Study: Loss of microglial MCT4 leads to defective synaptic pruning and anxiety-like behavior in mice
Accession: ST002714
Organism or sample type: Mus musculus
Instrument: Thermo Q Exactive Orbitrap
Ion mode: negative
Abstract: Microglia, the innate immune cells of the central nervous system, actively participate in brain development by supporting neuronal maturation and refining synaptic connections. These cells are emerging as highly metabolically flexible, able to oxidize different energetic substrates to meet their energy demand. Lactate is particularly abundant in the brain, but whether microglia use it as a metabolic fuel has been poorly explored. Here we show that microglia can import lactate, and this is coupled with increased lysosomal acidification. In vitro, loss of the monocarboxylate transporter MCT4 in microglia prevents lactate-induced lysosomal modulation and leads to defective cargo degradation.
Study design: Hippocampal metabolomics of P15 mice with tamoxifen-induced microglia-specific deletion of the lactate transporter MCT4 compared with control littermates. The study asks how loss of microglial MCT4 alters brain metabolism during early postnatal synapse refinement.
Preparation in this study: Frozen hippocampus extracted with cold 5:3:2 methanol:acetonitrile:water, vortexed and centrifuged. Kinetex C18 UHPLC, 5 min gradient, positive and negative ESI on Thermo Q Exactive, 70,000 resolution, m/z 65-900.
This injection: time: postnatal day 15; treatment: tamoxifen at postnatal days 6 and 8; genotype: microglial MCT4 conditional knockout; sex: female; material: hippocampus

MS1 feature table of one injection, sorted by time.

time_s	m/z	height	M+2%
63	110.043	8.0e3	-
63	69.016	7.7e3	-
63	145.051	7.0e3	-
63	135.055	6.3e3	-
63	83.026	4.7e3	-
63	141.984	3.4e3	-
64	169.061	1.2e4	-
64	135.030	1.1e4	-
64	116.024	4.6e3	-
65	187.097	3.9e4	-
65	140.964	6.8e3	-
65	365.135	1.6e4	-
65	66.008	9.6e3	-
65	254.959	9.2e3	-
65	84.021	6.2e3	-
65	121.050	5.9e3	-
65	116.053	4.7e3	-
65	116.932	4.7e3	-
65	258.922	3.7e3	-
66	161.011	1.3e4	-
66	138.066	1.1e4	-
66	67.029	5.8e3	-
66	196.978	5.8e3	-
66	187.918	5.7e3	-
66	142.995	5.4e3	-
66	240.870	4.4e3	-
66	252.969	1.7e4	-
66	76.990	7.0e3	-
66	229.998	6.8e3	-
66	248.959	5.7e3	-
66	217.012	5.1e3	-
66	195.981	4.8e3	-
66	94.982	4.6e3	-
66	199.919	4.1e3	-
66	108.044	3.7e3	-
67	230.904	5.7e3	-
67	108.936	5.6e3	-
67	99.027	5.5e3	-
67	154.967	5.2e3	-
67	244.013	4.4e3	-
